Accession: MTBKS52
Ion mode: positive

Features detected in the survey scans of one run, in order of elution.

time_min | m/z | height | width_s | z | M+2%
15.78 | 522.506 | 3.7e1 | 5 | - | -
15.78 | 927.234 | 2.3e1 | 4 | - | -
15.78 | 494.455 | 2.2e1 | 6 | - | -
15.78 | 706.723 | 1.9e1 | 4 | - | -
15.78 | 756.720 | 1.2e1 | 4 | - | -
15.79 | 141.983 | 4.7e1 | 8 | - | -
15.79 | 547.500 | 2.0e1 | 7 | - | -
15.79 | 142.994 | 1.9e1 | 4 | - | -
15.79 | 715.184 | 1.9e1 | 8 | - | -
15.79 | 102.507 | 8.1e0 | 4 | - | -
15.80 | 568.575 | 5.6e1 | 4 | - | -
15.80 | 638.649 | 4.3e1 | 4 | - | -
15.80 | 401.291 | 1.7e1 | 4 | - | -
15.81 | 551.535 | 3.3e1 | 7 | - | -
15.81 | 555.563 | 2.6e1 | 14 | - | -
15.81 | 661.637 | 2.4e1 | 6 | - | -
15.81 | 542.566 | 2.3e1 | 7 | - | -
15.81 | 506.471 | 2.2e1 | 5 | - | -
15.81 | 100.958 | 1.2e1 | 5 | - | -
15.81 | 532.355 | 1.0e1 | 4 | - | -
15.81 | 674.641 | 4.0e1 | 13 | - | -
15.81 | 656.604 | 3.5e1 | 14 | - | -
15.81 | 523.508 | 2.8e1 | 4 | - | -
15.81 | 100.014 | 2.7e1 | 8 | - | -
15.81 | 701.676 | 1.4e1 | 6 | - | -
15.82 | 616.562 | 4.3e1 | 7 | - | -
15.82 | 496.480 | 3.7e1 | 4 | - | -
15.82 | 623.633 | 3.2e1 | 4 | - | -
15.82 | 605.582 | 3.0e1 | 4 | - | -
15.82 | 691.688 | 1.9e1 | 7 | - | -
15.82 | 682.632 | 1.6e1 | 5 | - | -
15.83 | 591.561 | 3.8e1 | 4 | - | -
15.83 | 672.639 | 3.7e1 | 5 | - | -
15.83 | 675.649 | 3.2e1 | 2 | - | -
15.83 | 396.232 | 2.8e1 | 4 | - | -
15.83 | 718.700 | 2.6e1 | 4 | - | -
15.83 | 453.781 | 2.2e1 | 6 | - | -
15.83 | 509.480 | 2.0e1 | 6 | - | -
15.83 | 528.554 | 1.7e1 | 4 | - | -
15.83 | 482.464 | 1.7e1 | 4 | - | -
15.83 | 716.199 | 1.5e1 | 6 | - | -
15.83 | 105.951 | 8.1e0 | 4 | - | -
15.84 | 562.525 | 5.4e1 | 14 | - | -
15.84 | 569.571 | 2.9e1 | 7 | - | -
15.84 | 145.956 | 2.6e1 | 3 | - | -
15.84 | 186.979 | 2.5e1 | 7 | - | -
15.84 | 698.648 | 2.2e1 | 4 | - | -
15.84 | 354.194 | 2.2e1 | 5 | - | -
15.84 | 587.522 | 2.1e1 | 7 | - | -
15.84 | 453.772 | 1.6e1 | 8 | - | -
15.85 | 534.495 | 4.9e1 | 5 | - | -
15.85 | 676.668 | 3.6e1 | 8 | - | -
15.85 | 927.226 | 2.2e1 | 4 | - | -
15.85 | 675.618 | 2.0e1 | 4 | - | -
15.85 | 424.359 | 2.0e1 | 5 | - | -
15.85 | 699.630 | 1.2e1 | 5 | - | -
15.86 | 604.576 | 5.5e1 | 6 | - | -
15.86 | 648.631 | 5.1e1 | 17 | - | -
15.86 | 646.619 | 4.9e1 | 9 | - | -
15.86 | 540.536 | 4.6e1 | 10 | - | -
15.86 | 536.523 | 4.4e1 | 6 | - | -
15.86 | 560.507 | 3.0e1 | 7 | - | -
15.86 | 408.361 | 1.5e1 | 5 | - | -
15.86 | 618.580 | 5.2e1 | 14 | 1 | -
15.86 | 588.540 | 4.6e1 | 27 | - | -
15.86 | 660.626 | 4.5e1 | 5 | - | -
15.86 | 635.609 | 4.1e1 | 16 | - | -
15.86 | 645.609 | 2.7e1 | 6 | - | -
15.86 | 100.011 | 2.2e1 | 7 | - | -
15.86 | 544.486 | 1.8e1 | 8 | - | -
15.87 | 670.603 | 2.9e1 | 6 | - | -
15.87 | 527.524 | 1.9e1 | 5 | - | -
15.87 | 136.020 | 1.1e1 | 4 | - | -
15.87 | 705.717 | 1.1e1 | 5 | - | -
15.87 | 504.454 | 1.0e1 | 4 | - | -
15.88 | 141.985 | 4.2e1 | 17 | - | -
15.88 | 595.581 | 3.7e1 | 7 | - | -
15.88 | 593.562 | 3.5e1 | 8 | - | -
15.88 | 704.700 | 2.5e1 | 3 | - | -
15.88 | 103.960 | 2.5e1 | 10 | - | -
15.88 | 136.025 | 1.6e1 | 6 | - | -
15.89 | 690.671 | 3.6e1 | 3 | - | -
15.89 | 637.624 | 3.4e1 | 3 | - | -
15.89 | 532.477 | 3.2e1 | 15 | - | -
15.89 | 653.659 | 1.8e1 | 6 | - | -
15.89 | 627.554 | 1.7e1 | 4 | - | -
15.89 | 101.007 | 1.6e1 | 3 | - | -
15.89 | 170.095 | 9.2e0 | 4 | - | -
15.90 | 551.519 | 3.3e1 | 5 | - | -
15.90 | 688.650 | 3.2e1 | 8 | - | -
15.90 | 537.509 | 2.9e1 | 5 | - | -
15.90 | 525.504 | 2.2e1 | 3 | - | -
15.90 | 663.446 | 1.4e1 | 4 | - | -
15.90 | 244.884 | 1.3e1 | 6 | - | -
15.91 | 548.508 | 4.9e1 | 21 | - | -
15.91 | 113.016 | 3.2e1 | 7 | - | -
15.91 | 600.545 | 3.1e1 | 8 | - | -
15.91 | 371.268 | 1.9e1 | 4 | - | -
15.91 | 509.452 | 1.8e1 | 5 | - | -
15.91 | 495.462 | 1.7e1 | 5 | - | -
15.91 | 559.482 | 1.6e1 | 5 | - | -
15.92 | 644.600 | 4.2e1 | 11 | - | -
15.92 | 223.987 | 2.4e1 | 6 | - | -
15.92 | 696.643 | 2.3e1 | 8 | - | -
15.92 | 673.602 | 1.9e1 | 5 | - | -
15.92 | 500.508 | 1.5e1 | 5 | - | -
15.92 | 550.517 | 5.1e1 | 5 | - | -
15.92 | 619.584 | 4.4e1 | 12 | - | -
15.92 | 553.542 | 3.3e1 | 7 | - | -
15.92 | 642.595 | 3.2e1 | 8 | - | -
15.92 | 583.595 | 2.6e1 | 4 | - | -
15.92 | 679.683 | 2.1e1 | 5 | - | -
15.92 | 142.992 | 2.0e1 | 7 | - | -
15.92 | 730.689 | 1.8e1 | 5 | - | -
15.92 | 273.164 | 1.2e1 | 5 | - | -
15.93 | 658.610 | 4.4e1 | 8 | - | -
15.93 | 614.548 | 4.3e1 | 6 | - | -
15.93 | 182.193 | 3.8e1 | 5 | - | -
15.93 | 357.257 | 2.7e1 | 6 | - | -
15.93 | 245.880 | 1.9e1 | 4 | - | -
15.93 | 521.470 | 1.9e1 | 8 | - | -
15.93 | 626.655 | 1.3e1 | 4 | - | -
15.94 | 524.511 | 5.3e1 | 9 | - | -
15.94 | 610.604 | 4.4e1 | 3 | - | -
15.94 | 498.498 | 2.8e1 | 5 | - | -
15.94 | 523.491 | 2.5e1 | 5 | - | -
15.94 | 514.535 | 2.1e1 | 4 | - | -
15.95 | 650.654 | 5.1e1 | 7 | 1 | -
15.95 | 534.502 | 4.4e1 | 5 | - | -
15.95 | 581.570 | 4.1e1 | 6 | - | -
15.95 | 512.512 | 3.9e1 | 14 | - | -
15.95 | 633.604 | 3.7e1 | 8 | - | -
15.95 | 526.527 | 3.5e1 | 6 | - | -
15.95 | 676.670 | 3.4e1 | 4 | - | -
15.95 | 603.556 | 3.2e1 | 5 | - | -
15.95 | 385.298 | 3.0e1 | 5 | - | -
15.95 | 689.657 | 2.1e1 | 10 | - | -
15.95 | 380.327 | 1.8e1 | 7 | - | -
15.95 | 613.523 | 1.5e1 | 6 | - | -
15.95 | 746.728 | 1.2e1 | 5 | - | -
15.96 | 621.597 | 4.4e1 | 9 | - | -
15.96 | 186.981 | 2.9e1 | 11 | - | -
15.96 | 651.641 | 2.3e1 | 6 | - | -
15.96 | 558.494 | 2.1e1 | 3 | - | -
15.96 | 541.548 | 2.1e1 | 5 | - | -
15.96 | 528.543 | 2.0e1 | 10 | - | -
15.96 | 521.480 | 1.7e1 | 5 | - | -
15.96 | 100.959 | 1.6e1 | 8 | - | -
15.97 | 577.540 | 3.3e1 | 6 | - | -
15.97 | 700.650 | 2.4e1 | 9 | - | -
15.97 | 401.280 | 2.0e1 | 4 | - | -
15.97 | 618.601 | 5.1e1 | 4 | - | -
15.97 | 591.559 | 4.3e1 | 7 | - | -
15.97 | 617.576 | 3.5e1 | 5 | - | -
15.97 | 672.626 | 3.2e1 | 7 | - | -
15.97 | 498.492 | 2.8e1 | 5 | - | -
15.97 | 704.703 | 2.5e1 | 5 | - | -
15.97 | 470.469 | 1.4e1 | 4 | - | -
15.97 | 713.671 | 1.3e1 | 7 | - | -
15.98 | 550.530 | 5.4e1 | 13 | - | -
15.98 | 140.996 | 3.6e1 | 15 | - | -
15.98 | 690.681 | 3.3e1 | 4 | - | -
15.98 | 182.189 | 3.0e1 | 4 | - | -
15.98 | 601.534 | 2.5e1 | 9 | - | -
15.98 | 661.640 | 2.3e1 | 9 | - | -
15.98 | 716.688 | 2.1e1 | 8 | - | -
15.98 | 102.088 | 1.8e1 | 5 | - | -
15.98 | 492.443 | 1.2e1 | 5 | - | -
15.99 | 561.507 | 3.0e1 | 3 | - | -
15.99 | 371.289 | 1.5e1 | 6 | - | -
15.99 | 138.976 | 1.0e1 | 12 | - | -
16.00 | 567.555 | 4.7e1 | 10 | - | -
16.00 | 548.517 | 4.4e1 | 10 | - | -
16.00 | 182.960 | 3.2e1 | 6 | - | -
16.00 | 555.561 | 2.7e1 | 3 | - | -
16.00 | 407.331 | 2.5e1 | 3 | - | -
16.00 | 101.510 | 1.3e1 | 5 | - | -
16.01 | 535.484 | 3.2e1 | 8 | - | -
16.01 | 545.465 | 2.3e1 | 4 | - | -
16.01 | 653.579 | 2.1e1 | 8 | - | -
16.02 | 624.627 | 5.2e1 | 13 | 1 | -
16.02 | 603.564 | 3.6e1 | 5 | - | -
16.02 | 145.959 | 2.7e1 | 5 | - | -
16.02 | 653.682 | 2.1e1 | 3 | - | -
16.03 | 658.622 | 3.9e1 | 6 | - | -
16.03 | 680.685 | 3.1e1 | 4 | - | -
16.03 | 635.628 | 2.9e1 | 6 | - | -
16.03 | 563.533 | 2.9e1 | 5 | - | -
16.03 | 597.607 | 2.8e1 | 4 | - | -
16.03 | 484.477 | 2.4e1 | 4 | - | -
16.03 | 615.557 | 2.2e1 | 6 | - | -
16.03 | 696.664 | 2.0e1 | 4 | - | -
16.03 | 650.644 | 5.3e1 | 8 | - | -
16.03 | 630.582 | 5.1e1 | 8 | - | -
16.03 | 609.596 | 4.2e1 | 8 | - | -
16.03 | 574.527 | 4.1e1 | 22 | - | -
16.03 | 688.648 | 4.1e1 | 5 | - | -
16.03 | 649.624 | 2.9e1 | 7 | - | -
16.03 | 665.675 | 2.9e1 | 8 | - | -
16.03 | 223.986 | 2.4e1 | 5 | - | -
